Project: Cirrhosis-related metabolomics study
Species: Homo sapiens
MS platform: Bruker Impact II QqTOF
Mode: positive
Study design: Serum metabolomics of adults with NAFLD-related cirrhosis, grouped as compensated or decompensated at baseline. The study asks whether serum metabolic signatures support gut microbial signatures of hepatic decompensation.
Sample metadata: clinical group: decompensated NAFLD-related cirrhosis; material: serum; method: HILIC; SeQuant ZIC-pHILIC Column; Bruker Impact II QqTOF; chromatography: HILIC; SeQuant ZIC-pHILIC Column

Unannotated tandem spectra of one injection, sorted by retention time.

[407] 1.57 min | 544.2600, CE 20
197.0824	100

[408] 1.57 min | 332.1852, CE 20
91.0544	60
126.0230	100

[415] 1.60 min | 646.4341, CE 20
332.1910	100

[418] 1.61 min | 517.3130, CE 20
197.0801	100

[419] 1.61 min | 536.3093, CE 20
383.3326	41
401.3432	56
478.2628	100
481.2971	43

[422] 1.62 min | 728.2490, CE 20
478.2637	100
479.2695	34

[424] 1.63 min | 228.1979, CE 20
95.0851	100

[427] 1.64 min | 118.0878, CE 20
72.0810	100

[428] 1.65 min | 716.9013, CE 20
478.2648	100
479.2658	34

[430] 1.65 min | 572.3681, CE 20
455.3562	84
554.3580	100

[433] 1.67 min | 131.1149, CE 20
86.0961	100
89.0708	50

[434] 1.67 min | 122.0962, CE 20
122.0972	100

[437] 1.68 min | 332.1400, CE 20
314.1293	66
332.1409	100

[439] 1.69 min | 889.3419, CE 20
332.1420	84
333.1427	15
412.0982	100
413.1034	16
414.1021	9
478.2660	21

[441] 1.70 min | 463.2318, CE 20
349.2386	89
366.2652	100

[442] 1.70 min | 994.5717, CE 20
478.2629	100
479.2650	29
480.2644	11

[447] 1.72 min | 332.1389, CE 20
231.0572	4
314.1302	52
315.1330	9
332.1406	100

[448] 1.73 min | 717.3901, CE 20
478.2636	100
479.2645	38

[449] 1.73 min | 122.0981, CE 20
122.0975	100

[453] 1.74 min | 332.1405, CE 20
231.0575	3
314.1303	40
315.1342	10
332.1409	100

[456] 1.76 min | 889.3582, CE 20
332.1404	81
333.1439	15
412.0972	100
413.1007	20
414.0950	6
478.2657	4
809.3868	3
889.3519	4

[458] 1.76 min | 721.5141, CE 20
478.2653	17
607.3912	19
663.4540	100
664.4606	53
665.4628	10
721.5098	74

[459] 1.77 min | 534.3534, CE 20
383.3347	42
401.3423	77
402.3464	24
463.2870	42
478.2654	23
481.2996	100
482.3074	28
517.3206	22

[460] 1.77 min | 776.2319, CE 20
114.0674	42
116.0713	9
223.0625	27
297.0809	17
299.0602	13
355.0701	37
356.0691	10
371.1008	100
372.1019	30
373.0998	16
429.0897	31
430.0925	11
445.1208	37
446.1218	21
447.1208	9
503.1117	11
741.4843	9
776.2402	29

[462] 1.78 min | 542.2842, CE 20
151.0762	40
462.3240	100

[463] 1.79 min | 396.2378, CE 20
376.2599	20
377.2643	100
378.2657	20

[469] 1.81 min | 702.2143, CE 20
223.0645	41
281.0519	10
297.0823	26
299.0611	11
355.0698	43
356.0714	14
357.0691	11
371.1019	100
372.1039	40
373.0990	19
429.0882	41
430.0894	16
431.0834	9
445.1204	58
446.1218	20
447.1184	14
667.1749	10
702.2175	34

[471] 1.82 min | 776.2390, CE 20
114.0666	22
223.0634	12
281.0506	9
297.0831	17
299.0652	10
355.0704	38
356.0703	10
371.1017	100
372.1030	26
373.1008	15
429.0893	25
430.0894	11
445.1206	39
446.1235	15
447.1195	9
503.1085	12
741.4846	18
776.2347	35

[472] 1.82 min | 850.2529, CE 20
223.0641	15
297.0834	14
355.0706	42
356.0695	15
371.1015	100
372.1020	29
373.0966	18
429.0919	19
430.0886	9
445.1203	46
446.1233	19
447.1165	12
503.1126	7
519.1400	7
848.6049	6
850.2504	33

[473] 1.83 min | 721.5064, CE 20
87.0449	5
89.0598	10
101.0964	5
103.0762	5
145.1234	5
159.1392	5
457.2866	5
607.3965	16
608.3946	8
663.4562	100
664.4594	41
665.4624	9
685.4176	8
686.4171	5
718.5240	4
719.0150	5
719.5107	14
721.5084	27

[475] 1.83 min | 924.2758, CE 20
223.0632	10
297.0830	12
299.0603	10
332.1405	34
355.0705	28
356.0692	13
371.1014	100
372.1006	35
373.0988	24
393.2861	21
412.0962	24
429.0897	30
445.1219	57
446.1224	26
447.1149	12
519.1382	11
922.6656	27
924.2717	40

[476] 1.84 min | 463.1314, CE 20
87.0812	29
89.0599	85
101.0963	52
103.0756	37
115.1119	34
133.0863	52
159.1397	28
223.0645	100
297.0802	32
299.0628	44
454.8289	42

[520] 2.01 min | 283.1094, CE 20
69.0695	72
73.0656	63
95.0851	51
241.0986	100
283.1083	66

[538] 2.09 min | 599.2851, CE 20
89.0596	9
101.0960	2
103.0754	4
133.0865	7
145.1239	3
147.1025	5
177.1125	3
191.1279	2
286.1317	3
299.1393	11
300.1455	7
313.1547	100
314.1577	20
315.1606	3
596.9200	3
597.2728	28
599.2854	24

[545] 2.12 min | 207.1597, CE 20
73.0642	100

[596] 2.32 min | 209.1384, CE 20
87.0443	82
117.0922	100

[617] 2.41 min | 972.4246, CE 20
313.1548	46
314.1575	9
374.1508	15
375.1558	4
597.2736	3
599.2870	100
600.2924	37
601.2972	8

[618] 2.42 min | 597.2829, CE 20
89.0596	2
286.1318	4
295.1072	4
297.1233	2
299.1388	10
300.1458	7
313.1544	100
314.1582	18
595.2569	9

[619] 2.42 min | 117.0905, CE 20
72.0806	100

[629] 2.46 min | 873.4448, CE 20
89.0601	5
103.0751	4
133.0880	5
191.1281	4
374.1518	100
375.1552	19
376.1621	3
585.2689	4
871.6030	3

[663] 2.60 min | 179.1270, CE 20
103.0394	100

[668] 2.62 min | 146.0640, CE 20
82.0649	100

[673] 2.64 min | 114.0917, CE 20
70.0653	28
114.0920	100

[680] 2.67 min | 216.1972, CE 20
67.0547	37
69.0700	91
72.0449	56
81.0708	42
83.0854	59
91.0544	47
93.0702	70
95.0855	66
97.0651	48
109.1014	63
119.0866	74
137.0968	100
183.1014	71
198.1490	58
201.1134	43

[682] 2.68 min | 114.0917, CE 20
70.0646	28
114.0918	100

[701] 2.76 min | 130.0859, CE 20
86.0968	100

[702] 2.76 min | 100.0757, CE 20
100.0756	100

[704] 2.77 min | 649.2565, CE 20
89.0604	95
103.0385	31
103.0754	30
133.0868	82
147.1026	26
177.1119	32
299.1387	100
313.1569	46
315.1334	97
333.1087	37
647.2446	74
647.2759	70
649.2547	82

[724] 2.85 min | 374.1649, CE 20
356.1401	100
357.1436	23
358.1453	3

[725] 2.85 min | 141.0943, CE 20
79.0537	53
81.0701	86
95.0859	100

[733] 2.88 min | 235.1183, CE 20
97.0651	100
101.0595	65
191.1197	51

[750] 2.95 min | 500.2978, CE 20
373.2514	7
464.2844	100
465.2881	25
466.2809	9
482.2977	14

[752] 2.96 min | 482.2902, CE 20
299.1401	37
429.3012	65
464.2835	100
465.2830	25

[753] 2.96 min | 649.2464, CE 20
89.0595	33
133.0861	25
177.1138	17
299.1397	51
300.1419	22
313.1544	29
315.1355	100
316.1420	25
331.1286	23
333.1463	22
441.3739	46
445.1628	17
647.2424	31
647.2667	42
649.2535	77

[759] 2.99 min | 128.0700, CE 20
100.0760	100

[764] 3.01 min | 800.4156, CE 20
89.0601	19
103.0758	11
133.0865	10
147.1022	10
299.1404	56
300.1414	12
301.1186	100
302.1225	20
333.1460	9
374.1507	15
471.1794	23
800.4110	15

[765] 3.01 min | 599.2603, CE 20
89.0593	2
286.1306	5
287.1371	4
299.1393	15
300.1450	10
301.1502	2
313.1546	100
314.1580	24
315.1591	3
597.2720	27

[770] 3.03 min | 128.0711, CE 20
70.0664	100

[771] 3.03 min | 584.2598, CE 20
286.1309	16
287.1350	4
295.1077	3
299.1391	100
300.1428	18
566.2256	3
581.2410	9
582.2471	27
584.2631	70

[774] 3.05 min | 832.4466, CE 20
89.0602	12
103.0756	8
133.0861	11
191.1280	8
331.1284	32
332.1304	8
333.1448	100
334.1482	25
832.4474	8

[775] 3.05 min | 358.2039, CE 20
89.0603	48
103.0392	100
133.0869	33
341.1810	57

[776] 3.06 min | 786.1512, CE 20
89.0596	72
103.0757	49
133.0870	100
147.1024	52
191.1265	46
428.2778	66

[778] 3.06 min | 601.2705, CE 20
286.1304	3
287.1379	4
299.1373	11
300.1423	6
301.1498	3
313.1539	100
314.1582	21
315.1615	3
598.2781	10
599.2823	23
601.2762	3

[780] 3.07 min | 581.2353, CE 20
253.0988	3
283.1073	10
285.1223	3
286.1300	26
287.1366	3
295.1072	17
296.1117	3
297.1223	6
299.1384	100
300.1431	6
508.2156	4
522.2278	3
537.2492	5
563.2367	3
566.2297	6
567.2336	5
579.2321	5
581.2404	99

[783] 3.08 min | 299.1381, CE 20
89.0591	23
103.0404	11
114.0920	40
133.0869	14
255.1131	21
283.1760	11
299.1392	100

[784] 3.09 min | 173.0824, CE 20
114.0917	100

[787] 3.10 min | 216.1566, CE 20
69.0694	65
95.0851	62
198.1492	100

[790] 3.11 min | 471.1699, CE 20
149.0240	100
150.0287	13
167.0351	52
279.1595	38
299.1389	35
325.1180	60
326.1218	19
371.1577	24
411.1565	25
429.1664	38

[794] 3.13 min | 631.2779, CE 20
89.0599	12
133.0865	6
289.1178	6
299.1387	100
300.1422	15
301.1187	28
313.1194	6
313.1524	13
315.1342	9
315.1776	7
329.1494	8
331.1288	9
345.1459	25
427.1463	9
441.3211	13

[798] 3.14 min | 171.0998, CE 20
95.0854	63
114.0922	100
123.0800	62

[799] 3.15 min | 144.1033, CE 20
126.0924	100

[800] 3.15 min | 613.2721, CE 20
299.1388	40
300.1435	18
313.1546	100
314.1588	25
317.1475	10
333.1456	10
428.2848	11
611.2890	29

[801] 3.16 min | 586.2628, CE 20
286.1313	20
287.1339	5
299.1393	100
300.1425	21
301.1469	2
583.2521	11
584.2626	67

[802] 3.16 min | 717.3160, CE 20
89.0596	47
103.0750	20
133.0853	24
147.1014	19
299.1411	27
431.1803	100
432.1859	35
717.3109	38
